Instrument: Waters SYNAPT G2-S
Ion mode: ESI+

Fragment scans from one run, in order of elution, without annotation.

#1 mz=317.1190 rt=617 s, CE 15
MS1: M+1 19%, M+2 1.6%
131.1521=156,
149.1184=146,
152.0672=156,
174.1052=167,
190.0263=156,
218.0589=219,
218.1867=417,
232.1083=260,
249.1246=333,
251.1147=208,
262.1371=281,
265.1926=208,
317.1190=1000

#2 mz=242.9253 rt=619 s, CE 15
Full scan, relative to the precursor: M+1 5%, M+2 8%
118.0629=335,
123.0683=358,
124.0880=1000,
137.0890=537,
141.1109=358,
148.0831=425,
160.0885=648,
182.0615=604,
186.1012=671,
199.0963=358,
213.8980=425,
216.1531=358,
230.1930=447

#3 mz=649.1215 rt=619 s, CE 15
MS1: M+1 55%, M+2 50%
106.9491=556,
115.0226=234,
122.9263=750,
158.9653=264,
174.9363=250,
189.0596=514,
197.0785=431,
198.8956=514,
281.0492=236,
300.3623=417,
310.7831=361,
326.8380=194,
361.1024=319,
377.1734=736,
410.1827=361,
420.2773=208,
423.7597=292,
437.8507=306,
441.2154=333,
475.8304=264,
524.6104=1000,
564.5642=306,
586.8928=208,
591.0073=208,
598.7881=292,
621.1509=278,
623.9781=292,
643.3565=208

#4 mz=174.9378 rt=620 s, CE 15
106.0650=617,
108.0663=566,
121.0875=411,
132.0797=437,
133.0740=1000,
133.0827=489,
136.0204=617,
137.1085=772,
138.9865=643,
146.0862=411,
149.0780=386,
158.0718=669

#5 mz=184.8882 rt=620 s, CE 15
134.0700=842,
144.0814=474,
145.0754=1000,
170.0917=500,
171.0947=921,
172.0910=631

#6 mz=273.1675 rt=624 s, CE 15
116.0501=135,
129.8897=224,
134.0954=141,
149.0358=141,
161.1332=205,
170.0839=96,
176.1433=250,
177.0756=205,
188.0909=90,
191.1263=212,
197.8235=192,
198.0398=167,
200.1049=295,
203.1385=128,
206.8490=107,
212.1108=224,
243.1193=154,
258.2209=256,
273.1651=1000

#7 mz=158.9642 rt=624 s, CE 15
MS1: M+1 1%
106.0400=655,
107.0768=655,
117.0576=517,
122.0597=689,
122.0702=1000,
142.0632=1000,
143.0755=724,
146.0940=896,
157.0881=552

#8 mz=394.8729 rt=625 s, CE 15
167.0793=510,
192.0817=400,
217.1360=400,
217.8419=400,
223.1238=333,
225.0127=400,
242.8801=333,
294.8732=444,
326.9943=578,
350.2458=1000,
352.2013=1000,
373.0602=422

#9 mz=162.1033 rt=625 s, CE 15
106.0650=600,
107.0239=680,
123.0138=857,
124.0851=480,
140.0466=737,
147.0804=1000,
148.1114=457,
160.0831=686,
162.0998=457

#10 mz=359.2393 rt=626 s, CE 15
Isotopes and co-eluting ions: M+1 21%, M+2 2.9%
106.0898=39,
109.8619=34,
119.0876=43,
137.0113=44,
160.8025=41,
176.1109=39,
185.1139=45,
197.1122=44,
206.7735=71,
210.2128=35,
218.2564=67,
234.9722=45,
259.1617=35,
260.3038=42,
263.0364=48,
270.1649=50,
272.1581=47,
273.9985=39,
287.2401=41,
288.0424=39,
301.3134=56,
309.8404=68,
312.0949=41,
315.1410=73,
315.6732=47,
319.1569=53,
319.3391=44,
322.7244=62,
322.8897=65,
330.1597=38,
332.8955=39,
341.2579=70,
352.3558=56,
354.0010=91,
356.4106=53,
359.2393=1000

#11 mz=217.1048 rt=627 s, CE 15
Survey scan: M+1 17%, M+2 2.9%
120.0800=459,
124.0287=514,
124.0802=535,
134.0755=514,
136.1073=567,
149.0824=595,
156.0823=567,
157.8925=432,
163.1069=459,
171.0549=838,
176.1063=757,
176.1179=487,
179.1568=406,
205.0922=622,
213.1148=378,
217.1038=1000

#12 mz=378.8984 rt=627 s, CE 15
106.9515=757,
173.0795=1000,
178.0378=378,
235.2200=622,
240.0649=595,
277.1479=457,
288.1024=406,
313.0957=378,
338.8192=378,
376.7494=514

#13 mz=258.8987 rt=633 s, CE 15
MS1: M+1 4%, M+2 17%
103.0526=600,
123.0801=512,
149.1037=387,
158.0735=395,
158.0955=717,
161.0778=488,
161.0855=535,
174.0902=1000,
183.0873=349,
200.1016=651,
201.0868=372,
215.1665=907,
245.1440=349,
250.2192=837

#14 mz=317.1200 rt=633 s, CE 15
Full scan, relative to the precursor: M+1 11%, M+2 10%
113.0185=114,
149.0846=114,
164.9200=150,
198.9932=102,
232.0882=90,
234.1176=114,
240.1221=180,
297.0526=96,
302.1521=90,
317.1233=1000

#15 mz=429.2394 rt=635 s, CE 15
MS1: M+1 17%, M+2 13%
128.1308=128,
139.0616=112,
148.9849=144,
158.9618=120,
167.1724=232,
170.9435=256,
232.0755=288,
240.2514=152,
259.2155=152,
287.8134=128,
290.0840=232,
298.1047=224,
309.1615=144,
310.9464=224,
311.2906=1000,
311.3019=317,
316.8170=112,
325.1791=256,
332.7816=224,
339.8377=272,
348.7446=248,
352.3415=160,
369.1052=216,
369.3557=128,
393.9040=152,
395.1549=120,
403.2455=152,
406.8521=128

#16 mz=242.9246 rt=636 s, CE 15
121.0821=344,
124.0869=327,
145.0775=338,
149.1305=380,
159.0781=423,
162.0951=365,
172.1117=1000,
181.8787=289,
182.0301=461,
183.0976=385,
199.1091=461,
203.1992=500,
205.0546=346,
215.1304=289

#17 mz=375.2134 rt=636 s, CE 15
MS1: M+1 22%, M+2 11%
140.1706=617,
147.0072=319,
150.1003=1000,
174.0145=505,
184.8898=447,
208.1415=362,
224.0316=489,
335.1261=426,
359.1970=426

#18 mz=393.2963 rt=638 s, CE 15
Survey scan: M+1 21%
105.1210=113,
125.0216=76,
125.8649=239,
148.8819=85,
150.1155=126,
154.8831=113,
156.9866=107,
187.0027=126,
200.8608=79,
226.7462=183,
230.8593=98,
233.1526=76,
234.8245=98,
244.9882=85,
251.0083=110,
255.1673=110,
260.9015=94,
265.1729=82,
276.9135=88,
281.0792=104,
293.7792=126,
301.1937=76,
307.2105=79,
313.1913=91,
315.0705=76,
319.0798=176,
319.2898=126,
324.2924=110,
349.2428=82,
367.2027=117,
373.3750=157,
377.2360=142,
378.7788=117,
382.7027=76,
390.2993=123,
393.2971=1000

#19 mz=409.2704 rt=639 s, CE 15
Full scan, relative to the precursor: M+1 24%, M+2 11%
122.9210=973,
132.1135=399,
151.8382=646,
175.1734=622,
216.8390=541,
217.2322=703,
218.8358=1000,
266.1082=514,
267.2538=378,
284.9369=539,
293.0416=378,
301.1424=459,
343.2080=757,
371.1638=378,
372.1396=622,
402.4122=865

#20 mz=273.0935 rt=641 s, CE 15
109.0728=921,
127.0516=600,
131.0867=560,
139.0571=760,
147.1049=640,
151.0746=760,
160.1106=995,
175.1181=840,
185.1051=960,
198.1104=720,
213.1045=1000,
227.1450=720,
239.1295=680

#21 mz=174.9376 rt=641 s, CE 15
107.0655=535,
122.0830=349,
131.0854=442,
134.0744=465,
136.0187=637,
136.0222=999,
136.0892=1000,
144.0814=419,
157.0844=326,
158.0913=535,
160.0875=349,
161.1119=372

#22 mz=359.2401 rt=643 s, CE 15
120.1237=127,
136.8315=184,
144.1313=151,
197.1367=231,
198.9789=193,
226.8817=122,
234.0785=151,
240.7625=122,
242.0399=165,
247.1479=127,
252.0938=122,
253.2751=212,
254.7449=151,
257.0314=108,
258.8883=151,
259.1099=137,
260.0402=217,
261.9813=122,
282.7268=127,
284.1367=198,
285.2394=141,
309.1941=108,
318.7997=146,
319.2824=155,
324.8596=137,
326.7263=174,
333.6632=132,
333.8433=108,
339.1911=160,
339.2282=132,
340.6671=188,
344.2451=108,
346.6759=170,
347.6537=132,
356.0250=193,
359.2408=1000

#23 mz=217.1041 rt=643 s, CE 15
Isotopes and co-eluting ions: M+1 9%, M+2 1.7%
115.0540=345,
119.0617=582,
120.0767=1000,
123.0939=582,
130.1394=400,
132.0832=527,
135.0891=636,
162.1351=345,
176.0876=322,
179.1404=271,
183.0961=327,
188.1220=563,
190.1317=309,
199.0570=545,
200.0166=345,
200.1355=273,
201.9137=291,
217.1080=309

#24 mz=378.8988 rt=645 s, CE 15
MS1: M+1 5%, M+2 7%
111.0812=254,
131.0854=525,
201.1036=339,
231.0867=407,
267.1543=695,
277.0718=254,
286.2466=254,
364.1834=1000

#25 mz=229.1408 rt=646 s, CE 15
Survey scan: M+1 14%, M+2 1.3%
100.9206=1000,
104.9672=437,
115.9467=324,
117.0590=421,
122.0724=451,
123.0912=549,
128.0633=366,
130.0641=493,
132.0430=451,
134.0986=211,
135.8802=408,
137.9239=211,
143.0889=282,
146.0815=324,
147.0891=507,
148.0906=268,
151.0465=352,
156.9790=253,
157.0621=394,
166.1763=549,
166.9660=535,
168.0949=296,
170.9920=225,
175.1319=278,
176.0500=437,
176.1080=281,
188.7871=380,
192.0831=225,
195.1351=324,
204.9577=451,
205.0406=225,
212.2412=718,
214.9962=296,
219.8377=423,
219.9952=394,
229.1414=774

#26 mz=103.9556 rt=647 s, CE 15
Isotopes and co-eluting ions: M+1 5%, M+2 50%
104.3381=1000

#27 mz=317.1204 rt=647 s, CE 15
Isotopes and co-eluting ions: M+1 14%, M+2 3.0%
132.0823=172,
145.0047=108,
154.9673=151,
171.9720=101,
195.1500=108,
206.0867=180,
214.1089=122,
218.1514=187,
234.1015=129,
237.1339=136,
250.1363=144,
256.0731=215,
276.2441=101,
286.3552=144,
301.8783=151,
317.1247=1000

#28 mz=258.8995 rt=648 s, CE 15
121.0734=521,
122.9230=295,
133.0656=590,
135.0878=399,
135.0914=1000,
143.0521=399,
148.1075=538,
168.0717=260,
174.1297=468,
177.1048=468,
181.0907=382,
188.1071=729,
214.8087=243,
232.1111=382,
242.1651=538,
244.9894=382

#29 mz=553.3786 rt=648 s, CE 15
114.8914=160,
267.1049=197,
268.8514=66,
284.8261=70,
298.7691=75,
361.3279=136,
369.0443=70,
401.1887=94,
450.1386=164,
487.2082=66,
499.3015=66,
506.9043=99,
514.8110=70,
540.3983=131,
549.2735=94,
553.3820=1000

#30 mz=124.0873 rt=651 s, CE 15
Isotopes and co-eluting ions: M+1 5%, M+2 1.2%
104.0712=371,
116.1482=619,
118.1090=1000,
124.0851=952

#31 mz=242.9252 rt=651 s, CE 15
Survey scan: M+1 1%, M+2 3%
118.0524=365,
121.0800=442,
145.0723=1000,
153.9979=288,
159.0450=404,
160.0969=423,
167.0002=378,
168.0944=365,
169.0791=673,
176.1431=423,
184.1118=577,
186.1059=404,
202.0834=577,
228.1180=365,
229.1458=596

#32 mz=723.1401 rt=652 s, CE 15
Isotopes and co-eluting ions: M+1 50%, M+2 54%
116.0451=591,
122.9241=428,
214.0547=432,
219.1681=455,
232.0344=455,
232.1156=364,
254.8113=568,
269.8255=383,
300.9902=545,
332.8044=409,
334.7337=523,
345.8912=341,
374.7054=409,
383.0281=795,
385.7490=455,
393.7732=455,
424.4608=1000,
436.7646=477,
473.9923=591,
494.9940=750,
518.8134=364,
519.5300=364,
521.5971=727,
538.7236=432,
550.8182=591,
560.9690=682,
565.2673=455,
565.3466=432,
592.1929=977,
598.9677=659,
614.2083=614,
634.6492=432,
655.4359=364,
680.2106=773,
703.2974=795,
723.1472=477

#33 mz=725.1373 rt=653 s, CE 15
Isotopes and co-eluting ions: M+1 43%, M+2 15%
103.9491=294,
112.8935=392,
114.8950=392,
166.9516=392,
190.9198=392,
197.0041=471,
219.9318=294,
232.8089=490,
233.1061=373,
242.9170=333,
273.9527=765,
288.8313=373,
296.8759=353,
414.2641=549,
421.8128=510,
422.8880=294,
425.1230=569,
433.1873=490,
434.2834=314,
465.3297=431,
466.8561=314,
488.9543=490,
519.1784=294,
547.7242=471,
551.0489=529,
570.7768=353,
580.6114=373,
580.8191=1000,
583.0945=569,
638.4924=314,
666.4561=412,
680.8114=549,
685.4412=314,
690.2877=608,
714.5217=588,
720.3109=314

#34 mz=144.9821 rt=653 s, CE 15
115.0555=1000

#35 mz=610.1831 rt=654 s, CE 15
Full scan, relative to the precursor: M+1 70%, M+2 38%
147.0653=243,
149.0448=91,
194.9880=43,
207.0338=68,
221.0845=430,
222.0851=144,
238.9457=41,
248.9866=67,
250.9686=80,
266.9987=713,
267.9977=187,
268.9979=129,
281.0506=547,
282.0502=60,
283.0479=39,
285.0119=47,
326.9646=150,
327.9659=46,
328.3009=40,
328.9585=84,
328.9649=43,
341.0179=81,
355.0699=1000,
356.0714=354,
357.0629=151,
357.0720=74,
368.0451=39,
384.9511=115,
386.9617=39,
400.9817=334,
402.9818=98,
416.0335=42,
547.5248=55,
584.9069=42,
610.1779=45,
610.1907=47

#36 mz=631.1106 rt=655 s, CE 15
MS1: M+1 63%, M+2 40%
106.9470=29,
108.9476=24,
122.9241=118,
153.0311=34,
164.9354=23,
174.9373=30,
188.0174=29,
217.8375=24,
242.9279=26,
274.8740=20,
279.1253=30,
281.2491=20,
310.0590=27,
313.0006=58,
316.7961=24,
326.0629=34,
336.0993=51,
345.0236=28,
352.9606=23,
354.8170=48,
366.8211=32,
395.9087=32,
405.9452=34,
426.9047=30,
435.4818=29,
470.7654=26,
480.6853=42,
488.2538=26,
491.5237=29,
539.3986=25,
592.8722=31,
597.6810=23,
598.1254=24,
621.4419=48,
627.7749=23,
631.1118=1000

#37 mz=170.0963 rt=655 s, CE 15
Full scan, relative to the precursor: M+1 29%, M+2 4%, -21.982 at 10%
106.0628=479,
130.0645=366,
144.0857=708,
152.0646=1000,
158.0933=366,
159.1032=463,
170.0941=854

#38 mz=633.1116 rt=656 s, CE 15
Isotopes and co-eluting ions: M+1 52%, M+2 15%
100.9149=28,
160.9019=69,
167.9555=41,
170.0301=49,
179.0299=41,
201.1418=67,
224.0273=73,
225.7973=28,
226.9523=101,
258.9003=28,
274.8785=36,
276.7950=58,
292.8268=32,
296.8723=34,
313.8213=45,
315.7077=34,
328.0189=37,
348.9410=36,
365.2322=60,
424.7538=64,
463.1363=71,
493.8747=28,
512.9111=62,
536.2764=52,
546.7733=95,
553.8826=28,
561.8858=56,
602.4734=45,
633.1094=1000

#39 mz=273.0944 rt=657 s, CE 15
123.0896=235,
139.0537=250,
148.0781=261,
152.0647=735,
155.0828=897,
162.0910=279,
163.1237=279,
166.0774=221,
174.1040=324,
176.0013=279,
189.1135=324,
216.1356=441,
218.1884=221,
234.1786=324,
273.0977=1000

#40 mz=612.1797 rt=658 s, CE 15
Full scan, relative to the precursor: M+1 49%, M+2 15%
122.9236=296,
147.0661=285,
148.0638=204,
149.0585=183,
217.1553=144,
221.0819=627,
222.0835=317,
265.7491=611,
267.0007=767,
268.0000=663,
268.9902=159,
268.9984=408,
270.1439=141,
281.0506=1000,
282.0527=382,
283.0460=263,
286.0297=215,
328.9682=348,
340.3237=144,
355.0721=759,
356.0675=621,
357.0655=935,
359.0755=167,
374.1280=148,
380.0816=144,
389.1540=159,
400.8134=159,
401.9825=219,
402.9868=635,
415.3258=170,
446.9056=167,
533.9405=200,
540.1495=163,
548.8373=230,
555.7635=144,
591.9982=170
